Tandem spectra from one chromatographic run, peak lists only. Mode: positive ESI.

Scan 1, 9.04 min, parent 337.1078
'337.1051' '100'
'335.2577' '3'
'335.2129' '4'
'335.1824' '9'
'335.1536' '5'
'321.2125' '5'
'301.9434' '3'
'291.9420' '2'
'277.1318' '3'
'268.9943' '2'
'263.1622' '3'
'227.8720' '3'
'211.0912' '3'
'209.1185' '3'
'208.9712' '3'
'169.0294' '5'
'152.0052' '3'
'142.9362' '2'
'132.9864' '3'
'115.0745' '4'
'95.0835' '3'

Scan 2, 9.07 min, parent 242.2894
'225.0918' '10'
'202.1110' '9'
'197.9942' '9'
'185.8921' '11'
'184.8894' '40'
'183.8656' '21'
'175.0350' '11'
'149.0958' '10'
'146.0741' '9'
'132.0626' '11'
'85.0985' '100'

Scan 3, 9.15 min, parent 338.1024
'338.1052' '100'
'336.1485' '23'
'303.1769' '14'
'269.1290' '18'
'185.8968' '18'
'184.8932' '18'
'180.8225' '16'
'169.0334' '26'
'168.0593' '28'
'133.9786' '15'
'125.0982' '21'
'123.0428' '22'
'90.9737' '13'
'82.9458' '26'

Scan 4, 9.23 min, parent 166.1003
'166.0990' '100'
'149.0812' '7'
'137.0713' '3'
'126.0872' '5'
'125.9732' '3'
'125.0916' '5'
'125.0702' '9'
'124.9512' '5'
'124.0865' '69'

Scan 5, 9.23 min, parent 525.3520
'523.6013' '53'
'522.5975' '100'
'270.3160' '5'

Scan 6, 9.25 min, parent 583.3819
'583.3870' '24'
'581.6701' '23'
'581.5994' '7'
'581.5141' '5'
'581.4262' '4'
'580.7540' '6'
'580.6684' '100'
'580.6086' '18'
'580.5405' '5'
'579.6635' '73'
'564.5663' '5'
'548.6048' '5'
'371.1710' '4'
'327.3823' '4'
'324.3253' '4'
'317.8732' '5'
'298.3435' '8'
'190.8993' '5'
'184.8859' '5'
'87.0459' '5'
'80.9479' '7'

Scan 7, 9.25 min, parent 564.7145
'562.5953' '24'
'562.5416' '19'
'562.3791' '15'
'561.8589' '23'
'561.5286' '15'
'561.3986' '22'
'561.3497' '29'
'561.3250' '26'
'537.0999' '24'
'461.4116' '16'
'429.1772' '15'
'404.7488' '16'
'399.1904' '14'
'370.1604' '15'
'341.1991' '20'
'312.3708' '22'
'312.3216' '21'
'311.3132' '26'
'310.3083' '26'
'299.3092' '22'
'298.3465' '100'
'296.3354' '22'
'285.0565' '19'
'282.2826' '28'
'267.2637' '14'
'239.0908' '18'
'232.0288' '18'
'230.8993' '31'
'226.9523' '94'
'173.0898' '18'
'158.9638' '61'
'140.0662' '18'
'109.0673' '19'
'107.0890' '19'
'90.9758' '23'
'85.0967' '15'

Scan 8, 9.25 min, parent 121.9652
'121.9659' '100'
'77.0395' '6'

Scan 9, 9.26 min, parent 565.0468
'565.0477' '100'
'563.5085' '24'
'563.3765' '46'
'563.3156' '16'
'562.8571' '14'
'562.5592' '16'
'562.3776' '14'
'562.3243' '17'
'561.3221' '15'
'560.5265' '23'
'499.0170' '14'
'476.1684' '15'
'431.8866' '16'
'359.0037' '15'
'312.3610' '17'
'312.3245' '48'
'310.3553' '15'
'310.3145' '28'
'299.3093' '37'
'298.3487' '76'
'283.2819' '23'
'282.2787' '30'
'271.1557' '19'
'268.2730' '21'
'267.2686' '43'
'226.9495' '73'
'213.8260' '17'
'213.1095' '14'
'191.0215' '14'
'184.8875' '20'
'158.9670' '59'
'126.0272' '20'
'90.9756' '32'

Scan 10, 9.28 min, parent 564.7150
'564.7203' '100'
'562.6105' '15'
'562.5754' '16'
'562.4282' '23'
'562.3336' '38'
'561.4465' '15'
'561.3939' '33'
'561.3210' '50'
'557.4091' '14'
'521.2303' '21'
'469.0982' '15'
'352.7982' '50'
'346.7905' '25'
'327.3329' '15'
'313.3407' '14'
'312.3250' '30'
'310.3097' '30'
'282.2749' '69'
'281.2948' '26'
'278.1462' '15'
'267.2683' '22'
'233.1704' '15'
'233.0247' '19'
'226.9499' '40'
'168.0370' '15'
'158.9633' '38'
'99.0776' '20'
'90.9762' '40'

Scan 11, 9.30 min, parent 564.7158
'564.7188' '100'
'562.3848' '18'
'562.3289' '23'
'561.8199' '16'
'561.5177' '32'
'561.3995' '66'
'561.3239' '48'
'558.0697' '13'
'530.2676' '15'
'515.3345' '22'
'513.7844' '14'
'510.8013' '16'
'427.9622' '12'
'352.8012' '28'
'327.3486' '14'
'315.3814' '14'
'315.3502' '12'
'312.3674' '24'
'312.3293' '16'
'310.3101' '20'
'299.3473' '16'
'298.3447' '71'
'295.9528' '14'
'283.2884' '17'
'282.2717' '18'
'268.8492' '15'
'267.2670' '21'
'226.9460' '24'
'140.0667' '21'
'90.9785' '88'

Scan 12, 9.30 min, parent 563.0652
'561.4000' '58'
'561.3231' '100'
'560.5102' '51'
'560.3411' '24'
'559.5339' '17'
'559.4889' '16'
'528.5724' '16'
'507.3644' '16'
'435.9894' '18'
'356.1181' '16'
'352.7949' '17'
'326.8948' '23'
'326.8744' '21'
'312.3676' '16'
'310.3455' '22'
'310.3109' '33'
'299.3538' '18'
'298.3437' '76'
'226.9506' '64'
'222.9844' '18'
'184.8882' '19'
'181.0273' '19'
'177.1216' '20'
'161.0266' '18'
'158.9642' '65'
'146.1166' '28'
'127.1536' '15'
'90.9746' '47'
'81.0305' '42'

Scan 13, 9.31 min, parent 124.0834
'124.0870' '100'
'107.0597' '1'
'84.0454' '1'
'83.0610' '2'

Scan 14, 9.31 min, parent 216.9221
'187.1223' '20'
'175.0879' '21'
'169.9568' '49'
'158.9649' '23'
'148.9630' '22'
'142.0439' '18'
'121.0857' '22'
'110.0689' '17'
'90.9776' '49'
'82.9493' '37'
'80.9475' '100'

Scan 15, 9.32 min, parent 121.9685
'121.9667' '100'
'103.9508' '9'
'95.0600' '11'

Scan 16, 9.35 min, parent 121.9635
'122.1005' '26'
'122.0767' '14'
'121.9661' '100'

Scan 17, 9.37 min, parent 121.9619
'121.9653' '100'
'103.9561' '15'
'83.0609' '14'

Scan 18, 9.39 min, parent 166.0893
'150.0669' '4'
'148.0797' '6'
'125.0850' '11'
'124.0866' '100'
'97.0756' '4'
'85.0411' '5'
'83.0621' '4'
'80.9486' '5'

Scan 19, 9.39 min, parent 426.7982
'425.2882' '28'
'425.2149' '7'
'425.1877' '8'
'424.4454' '8'
'408.3854' '33'
'400.0862' '7'
'382.3243' '10'
'373.2910' '9'
'326.3358' '10'
'324.3128' '8'
'310.8358' '14'
'298.3452' '8'
'293.2724' '7'
'289.0575' '9'
'286.0154' '7'
'261.7693' '9'
'260.9610' '15'
'259.0576' '8'
'258.0018' '10'
'257.9259' '10'
'254.8841' '7'
'222.9638' '7'
'215.0498' '8'
'191.0084' '11'
'190.9053' '33'
'184.1396' '10'
'180.9319' '7'
'167.1151' '8'
'162.9043' '10'
'149.0980' '10'
'130.1559' '7'
'120.9834' '8'
'91.9807' '7'
'90.9772' '100'
'87.9770' '8'
'86.1065' '8'

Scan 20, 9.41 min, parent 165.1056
'148.0818' '9'
'126.0744' '8'
'125.0823' '8'
'125.0657' '5'
'124.0858' '100'
'123.0650' '9'
'119.9734' '4'
'84.0460' '8'

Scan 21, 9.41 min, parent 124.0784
'107.0625' '100'
'84.0652' '63'
'84.0459' '63'
'83.0609' '91'

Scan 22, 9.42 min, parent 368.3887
'368.3874' '100'
'366.1975' '10'
'366.1407' '9'
'366.1073' '3'
'351.1554' '3'
'333.0980' '5'
'324.3294' '7'
'320.8616' '7'
'311.1182' '3'
'310.3066' '4'
'302.8698' '3'
'300.9998' '4'
'299.1946' '3'
'294.1322' '3'
'282.8170' '3'
'268.2578' '7'
'255.1292' '5'
'233.0190' '4'
'231.9524' '3'
'218.9230' '3'
'218.0701' '4'
'190.9081' '6'
'184.8895' '4'
'167.1139' '3'
'167.0660' '5'
'165.0153' '3'
'162.9990' '4'
'158.9591' '7'
'148.0080' '3'
'140.0706' '4'
'135.0760' '4'
'133.9782' '4'
'132.9822' '5'
'132.0057' '4'
'123.0381' '5'
'82.9473' '6'

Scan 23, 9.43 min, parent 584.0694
'584.0612' '57'
'582.3707' '35'
'581.6631' '14'
'581.6136' '10'
'581.4253' '7'
'581.3681' '13'
'580.6649' '100'
'580.5531' '12'
'579.6643' '9'
'574.9514' '8'
'547.3058' '10'
'539.9815' '7'
'527.9573' '10'
'525.0168' '9'
'498.2743' '6'
'446.8101' '6'
'439.7915' '11'
'356.1417' '6'
'344.8830' '9'
'329.1508' '6'
'324.3617' '7'
'295.1520' '7'
'294.1965' '7'
'273.1803' '9'
'254.2098' '7'
'248.8713' '12'
'199.0394' '7'
'190.9116' '7'

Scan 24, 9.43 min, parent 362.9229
'361.2357' '23'
'361.1445' '73'
'320.9612' '9'
'306.0864' '9'
'296.9948' '9'
'295.0899' '15'
'293.1115' '10'
'261.1515' '12'
'251.0136' '11'
'250.0666' '9'
'226.9506' '100'
'223.0975' '15'
'193.9077' '13'
'159.0947' '13'
'158.9648' '97'
'155.9588' '13'
'148.0429' '10'
'111.0817' '10'
'111.0456' '18'
'90.9752' '80'
'82.9425' '10'

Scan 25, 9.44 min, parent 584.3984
'584.3961' '100'
'582.8770' '17'
'582.6101' '16'
'582.5435' '9'
'582.3741' '30'
'581.6744' '44'
'581.4094' '9'
'580.6618' '27'
'559.0170' '9'
'558.0255' '11'
'494.8953' '9'
'466.1182' '9'
'461.0328' '10'
'453.3166' '9'
'420.8819' '10'
'413.9171' '9'
'412.2596' '9'
'378.8311' '9'
'372.2456' '10'
'317.0319' '10'
'299.3531' '11'
'284.8196' '13'
'269.8779' '11'
'264.1851' '14'
'226.9507' '13'
'211.0313' '9'
'190.9429' '11'
'184.8885' '17'
'158.9557' '9'
'81.0312' '9'
'80.9466' '16'

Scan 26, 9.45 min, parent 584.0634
'584.0623' '98'
'582.3754' '45'
'582.3320' '21'
'581.8567' '7'
'581.6508' '21'
'581.4608' '9'
'580.6678' '100'
'580.6039' '16'
'559.8719' '7'
'548.6538' '8'
'548.6221' '10'
'537.1846' '9'
'501.3851' '10'
'499.4058' '7'
'453.2552' '7'
'447.8960' '10'
'299.3503' '8'
'282.2735' '8'
'248.8644' '7'
'243.9342' '18'
'235.9619' '8'
'216.9314' '8'
'190.8999' '9'
'82.9487' '10'
'81.0118' '8'
'80.9496' '7'

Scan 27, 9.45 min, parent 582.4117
'580.6677' '30'
'580.5986' '4'
'579.6644' '100'
'578.6603' '17'
'326.3760' '6'
'298.3488' '5'

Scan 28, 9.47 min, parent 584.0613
'584.0604' '100'
'582.5443' '7'
'582.3633' '17'
'582.3157' '9'
'581.6737' '15'
'581.4615' '6'
'581.4073' '9'
'580.6700' '63'
'579.5134' '5'
'564.5762' '5'
'416.7777' '4'
'333.2097' '4'
'326.7884' '5'
'263.9597' '6'
'252.8737' '5'
'243.9413' '7'
'235.1592' '7'
'233.1618' '4'
'226.9483' '4'
'206.1452' '7'
'187.1103' '5'
'81.0297' '7'
'80.9472' '5'

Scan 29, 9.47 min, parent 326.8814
'325.3098' '7'
'325.1917' '6'
'325.1619' '4'
'310.3148' '4'
'309.8212' '5'
'284.3111' '9'
'283.1573' '7'
'282.8823' '6'
'267.0559' '7'
'257.8888' '5'
'257.1447' '5'
'255.0426' '7'
'253.0982' '6'
'243.8869' '5'
'228.9012' '5'
'227.1046' '7'
'208.9820' '6'
'208.9117' '6'
'190.9037' '5'
'169.0306' '6'
'162.9082' '4'
'158.9650' '69'
'137.0589' '5'
'99.0900' '7'
'90.9768' '100'
'83.0615' '5'

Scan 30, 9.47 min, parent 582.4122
'580.6675' '31'
'580.6066' '5'
'579.6638' '100'
'578.6593' '22'
'327.3849' '6'

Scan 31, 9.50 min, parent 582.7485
'580.6645' '24'
'580.5938' '9'
'579.6654' '100'
'327.3796' '5'
'298.3452' '5'

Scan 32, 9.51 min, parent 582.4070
'580.6658' '26'
'579.6631' '100'
'578.6569' '23'

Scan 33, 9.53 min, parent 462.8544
'461.3334' '5'
'461.2883' '26'
'461.2151' '8'
'459.8429' '5'
'447.3229' '5'
'421.1688' '6'
'419.8455' '8'
'397.0241' '6'
'395.1577' '6'
'395.1258' '5'
'391.9868' '6'
'386.2959' '5'
'382.3503' '7'
'361.1253' '9'
'352.9451' '7'
'350.8020' '6'
'340.9716' '5'
'310.3125' '7'
'303.8860' '6'
'297.8211' '6'
'294.9368' '6'
'286.1414' '6'
'277.0460' '7'
'263.1064' '5'
'256.9522' '7'
'256.9324' '8'
'250.9779' '8'
'226.9521' '100'
'226.9238' '7'
'216.1056' '9'
'211.0745' '8'
'176.9754' '6'
'172.9958' '8'
'158.9634' '42'
'148.0087' '7'
'90.9748' '22'

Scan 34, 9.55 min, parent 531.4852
'531.4851' '60'
'529.5423' '8'
'529.4145' '9'
'529.3751' '7'
'529.2884' '6'
'529.0012' '13'
'494.2693' '6'
'493.0010' '6'
'448.7031' '6'
'410.1054' '5'
'398.0137' '6'
'395.0103' '6'
'392.9398' '5'
'392.8721' '5'
'365.0281' '6'
'363.2650' '6'
'362.9185' '8'
'348.9702' '6'
'333.1526' '8'
'312.3271' '8'
'294.9414' '12'
'289.1607' '6'
'284.3336' '13'
'272.9626' '6'
'255.0080' '5'
'228.9578' '7'
'228.0086' '6'
'227.9594' '8'
'226.9520' '100'
'226.9004' '8'
'213.9799' '5'
'184.8889' '7'
'180.1193' '6'
'158.9613' '18'
'101.0714' '7'
'90.9766' '30'

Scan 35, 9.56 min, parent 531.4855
'531.4865' '100'
'529.5291' '5'
'529.4406' '5'
'529.3900' '5'
'529.3298' '5'
'508.0112' '4'
'433.1458' '4'
'426.8024' '5'
'397.2858' '6'
'362.9277' '6'
'362.0630' '5'
'326.8988' '4'
'313.9034' '5'
'298.3517' '10'
'293.2763' '4'
'293.1752' '5'
'293.0278' '6'
'284.3301' '5'
'284.2917' '5'
'283.2531' '5'
'270.3236' '5'
'251.1297' '9'
'240.9850' '5'
'235.9644' '5'
'226.9522' '57'
'226.9189' '5'
'213.9810' '7'
'196.0026' '4'
'160.1017' '5'
'158.9638' '17'
'156.0119' '5'
'147.0149' '4'
'132.9814' '4'
'90.9747' '13'
'83.0874' '4'
'80.9469' '6'

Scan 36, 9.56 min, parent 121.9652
'122.0976' '20'
'122.0728' '15'
'122.0500' '9'
'121.9659' '100'
'121.1001' '7'
'121.0866' '5'

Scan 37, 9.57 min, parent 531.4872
'531.4852' '100'
'529.3843' '2'
'528.5496' '2'
'528.4061' '1'
'496.3313' '1'
'485.3489' '1'
'363.1756' '1'
'348.3970' '2'
'342.9922' '1'
'327.0368' '1'
'316.9589' '1'
'298.3491' '2'
'294.9396' '4'
'286.8258' '1'
'284.8120' '1'
'284.2556' '1'
'281.8688' '1'
'279.1048' '1'
'227.1967' '1'
'226.9531' '27'
'192.0150' '1'
'189.0449' '1'
'184.8851' '3'
'174.9553' '1'
'158.9619' '4'
'147.8686' '1'
'108.9875' '1'
'90.9756' '1'

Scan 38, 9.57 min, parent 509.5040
'509.4988' '83'
'507.3087' '17'
'507.2490' '8'
'505.9492' '9'
'493.2977' '11'
'464.2144' '12'
'445.1676' '11'
'441.2479' '10'
'439.2569' '15'
'423.7556' '9'
'395.8125' '9'
'395.7334' '10'
'343.0252' '8'
'303.9183' '9'
'299.3165' '23'
'295.8915' '9'
'283.2699' '34'
'282.2825' '78'
'281.2964' '12'
'277.0089' '9'
'271.2769' '22'
'271.2335' '15'
'270.3161' '9'
'258.0086' '9'
'256.2630' '29'
'254.2482' '100'
'253.2596' '9'
'226.2008' '8'
'216.0991' '11'
'203.0338' '19'
'190.9086' '9'
'132.9888' '10'
'107.9685' '11'
'104.0100' '9'
'90.9783' '16'
'89.0624' '17'

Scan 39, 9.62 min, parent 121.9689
'119.0143' '100'
'103.9564' '50'
'98.9516' '65'
'96.0405' '68'
'95.0599' '53'
'82.0657' '74'

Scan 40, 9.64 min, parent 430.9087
'429.3159' '42'
'429.2857' '17'
'429.2125' '6'
'429.1819' '12'
'428.3514' '14'
'428.3119' '13'
'428.2419' '7'
'428.1880' '11'
'414.8412' '9'
'384.9227' '6'
'365.1521' '12'
'365.1056' '16'
'361.2165' '5'
'356.9694' '5'
'320.8641' '6'
'311.2975' '5'
'297.2390' '7'
'284.8163' '5'
'271.0813' '5'
'226.9499' '100'
'190.0105' '5'
'189.0646' '6'
'184.8876' '9'
'170.9680' '7'
'170.0284' '6'
'158.9670' '23'
'157.0871' '6'
'149.0211' '7'
'145.0157' '9'
'135.0037' '7'
'97.0649' '11'
'90.9758' '38'

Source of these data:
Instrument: impact
Study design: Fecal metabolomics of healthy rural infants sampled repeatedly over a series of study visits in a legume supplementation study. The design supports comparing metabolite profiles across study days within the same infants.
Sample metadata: run type: blank; method: C18 reverse phase, ESI positive, Maxis Impact HD
Dataset: Malawi Legume Study
